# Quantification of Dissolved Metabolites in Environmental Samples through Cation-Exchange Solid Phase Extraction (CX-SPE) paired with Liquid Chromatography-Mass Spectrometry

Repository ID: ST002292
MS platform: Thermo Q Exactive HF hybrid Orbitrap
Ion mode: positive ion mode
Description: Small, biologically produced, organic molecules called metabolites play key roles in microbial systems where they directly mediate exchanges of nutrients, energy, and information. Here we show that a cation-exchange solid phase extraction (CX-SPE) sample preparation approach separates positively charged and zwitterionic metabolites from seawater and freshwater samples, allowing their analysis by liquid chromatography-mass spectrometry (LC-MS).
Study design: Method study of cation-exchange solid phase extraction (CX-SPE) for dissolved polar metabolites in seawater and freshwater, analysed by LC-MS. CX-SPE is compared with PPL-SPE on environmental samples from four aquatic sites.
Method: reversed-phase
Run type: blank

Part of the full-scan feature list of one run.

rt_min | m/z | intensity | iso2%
10.82 | 390.111 | 1.4e5 | -
10.83 | 411.094 | 2.9e5 | 18
10.83 | 434.170 | 1.5e5 | -
10.83 | 406.139 | 1.4e5 | -
10.83 | 190.072 | 9.3e4 | -
10.83 | 391.109 | 8.8e4 | -
10.83 | 234.547 | 5.2e4 | -
10.83 | 371.102 | 1.2e5 | -
10.83 | 305.248 | 6.4e4 | -
10.84 | 102.092 | 1.5e5 | -
10.84 | 548.244 | 6.5e4 | -
10.84 | 199.170 | 6.4e4 | -
10.85 | 267.175 | 2.4e5 | -
10.85 | 614.485 | 5.5e4 | -
10.86 | 571.462 | 5.3e4 | -
10.87 | 124.041 | 1.1e5 | -
10.87 | 254.248 | 6.1e4 | -
10.88 | 526.432 | 3.5e5 | -
10.88 | 570.458 | 1.4e5 | -
10.88 | 393.305 | 6.4e4 | -
10.89 | 181.014 | 6.6e4 | -
10.89 | 232.170 | 6.3e4 | -
10.90 | 487.361 | 7.2e4 | -
10.90 | 307.911 | 7.4e4 | -
10.90 | 465.379 | 5.5e4 | -
10.91 | 412.249 | 1.6e5 | -
10.91 | 102.092 | 1.5e5 | -
10.91 | 421.353 | 1.2e5 | -
10.91 | 343.097 | 1.1e5 | -
10.91 | 351.100 | 8.0e4 | -
10.91 | 217.075 | 7.8e4 | -
10.91 | 330.170 | 7.8e4 | -
10.91 | 250.072 | 6.0e4 | -
10.91 | 205.086 | 2.6e5 | -
10.91 | 332.965 | 2.5e5 | 20
10.91 | 190.050 | 2.4e5 | -
10.91 | 330.337 | 7.5e4 | -
10.91 | 121.029 | 7.4e4 | -
10.92 | 102.041 | 1.2e5 | -
10.92 | 122.556 | 6.6e4 | -
